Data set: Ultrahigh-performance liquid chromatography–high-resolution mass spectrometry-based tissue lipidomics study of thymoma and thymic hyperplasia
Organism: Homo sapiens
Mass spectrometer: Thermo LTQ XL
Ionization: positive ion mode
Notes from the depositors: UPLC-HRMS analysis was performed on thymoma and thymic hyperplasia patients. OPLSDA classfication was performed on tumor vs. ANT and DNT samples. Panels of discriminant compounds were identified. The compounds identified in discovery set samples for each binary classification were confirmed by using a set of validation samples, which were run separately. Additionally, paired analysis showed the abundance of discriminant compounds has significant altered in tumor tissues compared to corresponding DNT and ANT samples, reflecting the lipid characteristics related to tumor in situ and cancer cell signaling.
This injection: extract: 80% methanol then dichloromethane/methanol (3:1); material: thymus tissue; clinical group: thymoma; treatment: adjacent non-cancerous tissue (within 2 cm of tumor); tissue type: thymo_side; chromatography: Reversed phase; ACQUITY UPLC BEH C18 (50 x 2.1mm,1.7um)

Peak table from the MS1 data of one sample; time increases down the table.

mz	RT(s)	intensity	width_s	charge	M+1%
610.519	675	3.0e3	17	-	-
615.493	676	1.8e4	13	1	28
773.622	676	1.3e4	19	1	34
631.468	676	5.4e3	15	1	44
663.475	677	5.4e3	18	1	39
736.606	678	5.2e3	47	-	-
738.601	678	4.3e3	11	1	43
962.762	679	1.2e4	52	-	-
198.694	680	4.2e3	17	-	-
704.556	680	3.6e3	19	-	-
636.578	681	5.0e3	17	-	-
145.169	683	7.7e4	4	-	-
689.490	683	5.4e3	12	-	-
636.538	683	5.0e3	20	1	38
143.081	683	3.2e3	27	-	-
737.609	683	3.0e3	34	-	-
641.509	685	1.7e4	15	1	47
692.616	685	3.5e3	17	-	-
946.767	686	8.9e3	57	-	-
762.619	686	8.9e3	15	-	-
657.483	686	7.9e3	17	1	36
688.606	686	5.9e3	22	-	-
198.695	686	4.1e3	44	-	-
817.672	687	3.1e3	24	-	-
152.070	689	2.9e3	24	-	-
638.558	690	1.8e4	12	-	-
754.571	690	4.9e3	14	1	45
816.668	690	4.2e3	28	-	-
664.613	690	4.0e3	13	-	-
660.574	690	3.4e3	20	-	-
820.663	690	3.0e3	64	-	-
734.589	690	3.0e3	28	-	-
198.690	691	3.5e3	10	-	-
100.111	693	2.5e4	308	-	-
947.770	693	6.4e3	56	-	-
918.736	694	4.0e3	36	-	-
196.806	698	6.7e3	20	-	-
965.801	698	4.4e3	4	-	-
612.609	698	4.3e3	14	-	-
566.549	701	3.4e4	16	1	29
